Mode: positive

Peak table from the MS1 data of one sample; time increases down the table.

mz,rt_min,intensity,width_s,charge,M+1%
717.449,4.15,2.7e4,2,-,-
717.650,4.15,2.6e4,2,-,-
602.371,4.15,2.6e4,2,2,76
591.529,4.15,2.3e4,2,-,-
600.714,4.15,2.2e4,2,2,110
881.295,4.15,2.2e4,2,2,67
892.299,4.15,2.1e4,2,-,-
717.851,4.15,1.9e4,2,-,-
718.841,4.15,1.9e4,2,-,-
893.538,4.15,1.8e4,2,-,-
593.375,4.15,1.7e4,2,2,113
603.195,4.15,1.7e4,2,3,101
719.435,4.15,1.6e4,2,-,-
893.792,4.15,1.6e4,1,-,-
599.693,4.15,1.4e4,2,-,-
717.248,4.15,1.4e4,2,-,-
605.205,4.15,1.3e4,2,2,110
892.055,4.15,1.2e4,2,2,163
594.874,4.15,1.2e4,2,-,-
894.782,4.15,1.0e4,2,-,-
272.933,4.15,8.4e3,12,-,-
720.619,4.15,7.7e3,1,-,-
596.687,4.15,7.5e3,2,-,-
598.553,4.15,7.4e3,1,-,-
714.038,4.15,6.6e3,2,-,-
236.999,4.15,6.2e3,40,-,-
608.880,4.15,3.5e4,2,3,170
727.246,4.15,3.0e4,3,1,62
727.447,4.15,2.8e4,3,1,55
726.456,4.15,2.8e4,2,-,-
726.254,4.15,2.7e4,2,-,-
608.056,4.15,2.6e4,2,3,121
610.700,4.15,2.4e4,2,1,40
613.708,4.15,2.3e4,2,1,41
606.202,4.15,2.2e4,2,1,50
727.049,4.15,1.9e4,2,-,-
904.798,4.15,1.9e4,2,-,-
903.557,4.15,1.9e4,2,-,-
727.650,4.15,1.8e4,2,-,-
615.891,4.15,1.8e4,2,-,-
904.546,4.15,1.7e4,2,2,70
605.555,4.15,1.7e4,2,2,64
903.308,4.15,1.6e4,2,2,81
606.371,4.15,1.6e4,1,-,-
726.654,4.15,1.5e4,2,-,-
728.040,4.15,1.3e4,1,-,-
726.054,4.15,1.3e4,2,-,-
612.560,4.15,9.1e3,2,-,-
612.205,4.15,8.0e3,2,-,-
614.350,4.15,7.7e3,1,-,-
525.465,4.15,7.2e3,2,-,-
221.138,4.15,6.4e3,4,-,-
617.377,4.16,3.2e4,2,-,-
736.249,4.16,2.8e4,2,1,54
735.260,4.16,2.5e4,2,-,-
735.060,4.16,2.5e4,2,-,-
617.541,4.16,2.0e4,2,3,58
613.540,4.16,1.9e4,2,-,-
915.553,4.16,1.8e4,2,-,-
622.726,4.16,1.8e4,2,-,-
737.045,4.16,1.6e4,2,-,-
736.449,4.16,1.6e4,3,1,68
735.859,4.16,1.6e4,1,-,-
914.561,4.16,1.6e4,2,-,-
914.312,4.16,1.6e4,2,2,71
620.063,4.16,1.5e4,2,-,-
610.866,4.16,1.5e4,2,-,-
537.902,4.16,1.4e4,2,-,-
613.058,4.16,1.3e4,2,-,-
619.212,4.16,1.3e4,2,-,-
736.847,4.16,1.1e4,2,-,-
734.859,4.16,1.1e4,2,-,-
626.715,4.16,9.8e3,2,-,-
915.309,4.16,9.7e3,2,2,153
735.659,4.16,9.1e3,2,-,-
627.863,4.16,8.9e3,1,-,-
619.705,4.16,8.2e3,2,-,-
607.042,4.16,8.0e3,1,-,-
538.330,4.16,7.9e3,2,-,-
618.356,4.16,7.3e3,2,-,-
606.846,4.16,6.2e3,2,-,-
243.152,4.16,4.9e3,3,-,-
623.554,4.16,3.5e4,2,3,129
744.856,4.16,2.3e4,2,-,-
631.396,4.16,2.3e4,3,3,101
744.065,4.16,2.1e4,2,-,-
745.055,4.16,2.1e4,2,1,63
743.866,4.16,1.9e4,2,-,-
620.213,4.16,1.7e4,2,-,-
618.037,4.16,1.6e4,1,-,-
925.320,4.16,1.6e4,2,2,66
628.212,4.16,1.5e4,2,-,-
625.209,4.16,1.5e4,2,3,95
745.849,4.16,1.5e4,2,-,-
744.265,4.16,1.5e4,2,-,-
926.560,4.16,1.4e4,2,2,58
744.656,4.16,1.4e4,2,-,-
620.880,4.16,1.4e4,2,3,79
745.262,4.16,1.4e4,2,-,-
745.652,4.16,1.1e4,2,-,-
538.187,4.16,1.0e4,1,-,-
537.189,4.16,8.8e3,2,-,-
745.457,4.16,8.7e3,2,-,-
630.234,4.17,3.6e4,2,3,73
622.891,4.17,3.1e4,2,3,76
630.892,4.17,3.0e4,2,3,147
624.064,4.17,2.8e4,3,-,-
624.382,4.17,2.3e4,2,3,152
753.665,4.17,2.0e4,2,-,-
752.672,4.17,2.0e4,2,-,-
752.874,4.17,2.0e4,2,-,-
753.864,4.17,2.0e4,2,-,-
630.069,4.17,1.8e4,2,3,134
627.566,4.17,1.6e4,2,1,55
634.722,4.17,1.6e4,3,-,-
936.581,4.17,1.6e4,2,-,-
937.569,4.17,1.5e4,2,-,-
544.193,4.17,1.4e4,2,-,-
754.062,4.17,1.4e4,2,-,-
936.325,4.17,1.4e4,2,2,82
625.373,4.17,1.3e4,2,3,66
753.070,4.17,1.3e4,1,-,-
753.462,4.17,1.2e4,2,-,-
754.657,4.17,1.2e4,2,-,-
544.328,4.17,1.2e4,2,-,-
754.856,4.17,1.1e4,2,-,-
635.389,4.17,1.1e4,4,3,112
543.487,4.17,1.1e4,2,-,-
947.339,4.17,1.1e4,2,2,86
543.771,4.17,1.0e4,2,-,-
925.068,4.17,1.0e4,1,2,128
628.048,4.17,9.3e3,2,-,-
752.470,4.17,9.0e3,1,-,-
541.761,4.17,8.9e3,2,-,-
637.571,4.17,3.1e4,2,2,47
639.223,4.17,2.6e4,3,3,62
639.391,4.17,2.2e4,2,-,-
762.468,4.17,1.8e4,2,1,60
632.712,4.17,1.7e4,2,-,-
549.772,4.17,1.7e4,3,-,-
771.276,4.17,1.7e4,2,-,-
550.624,4.17,1.6e4,2,-,-
770.283,4.17,1.6e4,3,-,-
761.473,4.17,1.6e4,2,-,-
761.675,4.17,1.5e4,2,-,-
635.552,4.17,1.4e4,2,-,-
948.575,4.17,1.3e4,2,-,-
948.827,4.17,1.3e4,2,-,-
642.227,4.17,1.2e4,2,-,-
947.586,4.17,1.2e4,3,-,-
642.073,4.17,1.2e4,1,-,-
550.771,4.17,1.2e4,2,-,-
640.218,4.17,1.2e4,2,-,-
763.661,4.17,1.1e4,2,-,-
635.072,4.17,1.0e4,2,-,-
551.333,4.17,1.0e4,1,-,-
551.048,4.17,9.5e3,1,-,-
547.481,4.17,9.0e3,2,-,-
544.047,4.17,8.6e3,2,-,-
544.480,4.17,8.6e3,2,-,-
550.069,4.17,8.5e3,2,-,-
553.627,4.17,8.2e3,3,-,-
549.071,4.17,7.9e3,2,-,-
548.919,4.17,7.0e3,1,-,-
763.863,4.17,6.6e3,2,-,-
645.730,4.18,3.4e4,2,-,-
645.898,4.18,3.1e4,3,2,44
637.736,4.18,2.8e4,3,2,110
645.076,4.18,2.7e4,2,2,73
646.076,4.18,2.3e4,2,-,-
646.726,4.18,2.3e4,3,-,-
646.562,4.18,2.2e4,2,-,-
556.771,4.18,2.0e4,2,-,-
644.907,4.18,2.0e4,2,3,91
549.918,4.18,1.8e4,3,-,-
762.667,4.18,1.8e4,2,-,-
637.902,4.18,1.6e4,2,3,184
770.478,4.18,1.6e4,2,-,-
556.060,4.18,1.5e4,2,-,-
556.914,4.18,1.5e4,2,-,-
556.206,4.18,1.4e4,2,-,-
958.340,4.18,1.3e4,2,-,-
771.072,4.18,1.2e4,2,-,-
772.270,4.18,1.2e4,2,-,-
959.580,4.18,1.2e4,2,-,-
958.594,4.18,1.1e4,2,-,-
556.348,4.18,1.1e4,2,-,-
557.618,4.18,1.1e4,2,-,-
771.672,4.18,1.1e4,2,-,-
549.629,4.18,1.1e4,2,-,-
644.740,4.18,1.1e4,2,-,-
770.680,4.18,1.0e4,2,-,-
553.771,4.18,9.8e3,2,-,-
641.221,4.18,8.7e3,2,-,-
772.065,4.18,7.0e3,2,-,-
657.236,4.18,6.1e3,2,-,-
653.070,4.18,2.6e4,2,3,59
652.245,4.18,1.9e4,2,3,89
568.639,4.18,1.8e4,2,-,-
653.898,4.18,1.7e4,2,3,78
562.353,4.18,1.6e4,2,1,53
780.276,4.18,1.5e4,3,-,-
563.200,4.18,1.5e4,2,-,-
653.733,4.18,1.5e4,2,3,111
652.904,4.18,1.5e4,2,3,177
563.059,4.18,1.5e4,2,-,-
780.081,4.18,1.5e4,2,1,67
779.086,4.18,1.3e4,2,-,-
563.765,4.18,1.2e4,2,-,-
562.636,4.18,1.1e4,2,-,-
563.626,4.18,1.1e4,2,-,-
969.351,4.18,1.1e4,2,1,70
568.083,4.18,1.0e4,2,-,-
647.219,4.18,1.0e4,2,-,-
970.836,4.18,1.0e4,1,-,-
959.830,4.18,1.0e4,2,-,-
559.913,4.18,9.9e3,2,-,-
650.229,4.18,9.9e3,2,-,-
970.580,4.18,9.3e3,2,2,80
561.782,4.18,9.2e3,2,-,-
649.581,4.18,8.8e3,1,-,-
789.874,4.18,8.8e3,2,-,-
642.717,4.18,8.7e3,2,2,84
569.773,4.18,8.0e3,2,-,-
561.931,4.18,7.4e3,2,-,-
657.087,4.18,7.0e3,1,-,-
560.770,4.18,5.9e3,2,-,-
575.786,4.19,2.2e4,2,-,-
660.406,4.19,2.2e4,2,3,74
568.786,4.19,1.8e4,2,-,-
575.082,4.19,1.8e4,3,-,-
659.587,4.19,1.7e4,2,2,61
659.750,4.19,1.7e4,2,3,62
661.237,4.19,1.7e4,2,-,-
569.351,4.19,1.6e4,2,-,-
569.497,4.19,1.4e4,2,-,-
568.932,4.19,1.4e4,2,-,-
788.884,4.19,1.2e4,1,-,-
575.923,4.19,1.1e4,3,-,-
797.888,4.19,1.1e4,2,1,47
661.072,4.19,1.0e4,2,3,175
652.083,4.19,9.9e3,2,3,169
567.935,4.19,9.7e3,2,-,-
789.282,4.19,9.4e3,2,-,-
657.730,4.19,9.3e3,2,-,-
569.205,4.19,8.9e3,2,-,-
570.057,4.19,8.8e3,2,-,-
969.593,4.19,8.7e3,2,-,-
980.606,4.19,8.6e3,1,-,-
571.786,4.19,8.4e3,2,-,-
797.102,4.19,7.9e3,1,-,-
980.358,4.19,7.8e3,2,-,-
582.355,4.19,7.6e3,3,-,-
981.592,4.19,7.4e3,2,-,-
788.296,4.19,7.4e3,2,-,-
572.784,4.19,7.3e3,3,-,-
796.702,4.19,6.8e3,2,-,-
567.790,4.19,6.6e3,2,-,-
992.850,4.19,6.1e3,2,-,-
788.685,4.19,5.9e3,2,-,-
667.746,4.19,2.1e4,2,3,69
667.915,4.19,1.9e4,2,-,-
574.933,4.19,1.8e4,2,-,-
667.091,4.19,1.7e4,2,2,63
575.639,4.19,1.7e4,2,-,-
660.242,4.19,1.5e4,3,3,130
668.740,4.19,1.4e4,2,-,-
574.785,4.19,1.3e4,2,-,-
575.215,4.19,1.2e4,1,-,-
789.080,4.19,1.1e4,2,-,-
576.345,4.19,1.1e4,2,-,-
676.084,4.19,1.1e4,2,-,-
575.499,4.19,1.1e4,2,-,-
666.920,4.19,1.1e4,2,3,108
796.894,4.19,1.0e4,2,-,-
659.917,4.19,9.6e3,2,-,-
574.235,4.19,9.2e3,2,-,-
581.645,4.19,8.9e3,2,-,-
797.489,4.19,8.8e3,2,-,-
570.201,4.19,8.5e3,2,-,-
576.631,4.19,8.3e3,2,-,-
798.086,4.19,8.1e3,2,-,-
806.697,4.19,7.8e3,2,-,-
568.229,4.19,7.0e3,2,-,-
578.935,4.19,6.9e3,2,-,-
993.102,4.19,6.0e3,2,-,-
581.929,4.20,1.7e4,2,-,-
581.218,4.20,1.5e4,2,-,-
682.420,4.20,1.4e4,2,3,69
675.095,4.20,1.4e4,2,-,-
668.572,4.20,1.4e4,2,-,-
581.785,4.20,1.3e4,2,-,-
674.255,4.20,1.3e4,2,3,93
587.511,4.20,1.3e4,2,-,-
683.253,4.20,1.2e4,2,-,-
578.786,4.20,1.1e4,2,-,-
582.636,4.20,1.1e4,2,-,-
676.245,4.20,1.0e4,2,-,-
674.915,4.20,9.9e3,2,2,105
581.086,4.20,9.5e3,2,-,-
582.778,4.20,9.4e3,2,-,-
587.093,4.20,8.7e3,1,-,-
580.657,4.20,8.3e3,2,-,-
824.305,4.20,8.2e3,2,-,-
676.735,4.20,8.0e3,2,-,-
682.099,4.20,7.9e3,2,-,-
576.208,4.20,7.5e3,2,-,-
585.637,4.20,7.3e3,1,-,-
806.493,4.20,7.2e3,2,-,-
815.502,4.20,7.2e3,2,-,-
678.918,4.20,6.6e3,1,2,82
805.897,4.20,6.3e3,1,-,-
590.800,4.20,6.1e3,2,-,-
674.096,4.20,5.9e3,2,3,196
665.089,4.20,5.8e3,1,-,-
806.894,4.20,5.8e3,2,-,-
590.946,4.20,5.4e3,2,-,-
587.651,4.20,1.5e4,2,-,-
581.367,4.20,1.4e4,2,-,-
594.508,4.20,1.3e4,2,-,-
593.796,4.20,1.3e4,2,-,-
588.217,4.20,1.2e4,2,-,-
587.798,4.20,1.2e4,2,-,-
588.364,4.20,1.2e4,2,-,-
586.945,4.20,1.1e4,2,-,-
681.597,4.20,1.0e4,2,3,76
683.418,4.20,1.0e4,2,-,-
594.793,4.20,1.0e4,2,-,-
588.651,4.20,9.9e3,1,-,-
593.095,4.20,9.8e3,2,-,-
689.107,4.20,8.8e3,2,-,-
586.799,4.20,8.8e3,2,-,-
588.511,4.20,8.7e3,2,-,-
587.944,4.20,7.9e3,2,-,-
595.214,4.20,6.7e3,2,-,-
824.103,4.20,5.8e3,2,-,-
815.701,4.20,5.1e3,2,-,-
593.946,4.21,1.4e4,2,-,-
600.233,4.21,1.2e4,2,-,-
600.799,4.21,1.1e4,2,1,47
689.924,4.21,1.1e4,2,-,-
594.085,4.21,9.5e3,2,-,-
600.097,4.21,9.4e3,2,-,-
689.762,4.21,9.1e3,2,2,72
697.095,4.21,8.4e3,2,2,63
600.657,4.21,7.7e3,2,-,-
697.264,4.21,7.6e3,2,3,69
597.799,4.21,7.3e3,2,-,-
599.947,4.21,7.1e3,2,-,-
601.645,4.21,6.8e3,2,-,-
600.372,4.21,6.7e3,2,-,-
601.510,4.21,6.2e3,2,-,-
688.934,4.21,6.0e3,2,3,117
696.271,4.21,5.6e3,2,3,82
607.371,4.21,5.4e3,2,-,-
696.433,4.21,5.4e3,3,2,90
237.002,4.21,5.4e3,2,-,-
471.183,4.21,2.2e4,2,1,19
606.376,4.21,8.4e3,2,-,-
606.520,4.21,8.3e3,2,-,-
613.518,4.21,8.0e3,2,-,-
612.668,4.21,8.0e3,2,-,-
601.080,4.21,7.7e3,2,-,-
231.907,4.21,7.2e3,18,-,-
605.811,4.21,6.3e3,2,-,-
606.805,4.21,6.2e3,2,-,-
606.955,4.21,5.8e3,2,-,-
711.940,4.21,5.6e3,2,-,-
605.672,4.21,5.5e3,2,-,-
698.092,4.21,5.2e3,2,-,-
705.428,4.21,5.1e3,2,-,-
704.431,4.21,4.9e3,2,3,108
613.374,4.22,8.8e3,2,-,-
619.809,4.22,6.6e3,2,-,-
704.606,4.22,6.3e3,2,-,-
612.111,4.22,5.2e3,2,-,-
611.961,4.22,5.0e3,2,-,-
719.273,4.22,4.9e3,2,-,-
618.963,4.23,5.8e3,2,-,-
619.666,4.23,5.7e3,2,-,-
226.182,4.23,5.2e3,2,-,-
479.143,4.28,3.2e4,3,1,18
439.164,4.28,6.0e3,3,-,-
470.136,4.28,5.3e3,2,-,-
202.216,4.29,1.2e4,2,-,-
290.074,4.29,9.7e3,4,-,-
987.986,4.31,8.1e3,3,-,-
987.739,4.31,7.9e3,2,2,103
353.228,4.31,6.2e3,3,-,-
262.110,4.31,6.1e3,3,-,-
199.182,4.35,2.0e4,3,1,12
262.236,4.35,1.1e4,2,-,-
236.999,4.35,5.5e3,9,-,-
412.283,4.38,1.1e4,2,1,32
430.294,4.38,8.2e3,2,1,29
216.098,4.41,5.4e3,3,-,-
272.933,4.42,7.9e3,10,-,-
272.933,4.49,7.7e3,3,-,-
188.919,4.51,1.5e4,1,-,-
318.877,4.51,1.2e4,2,-,-
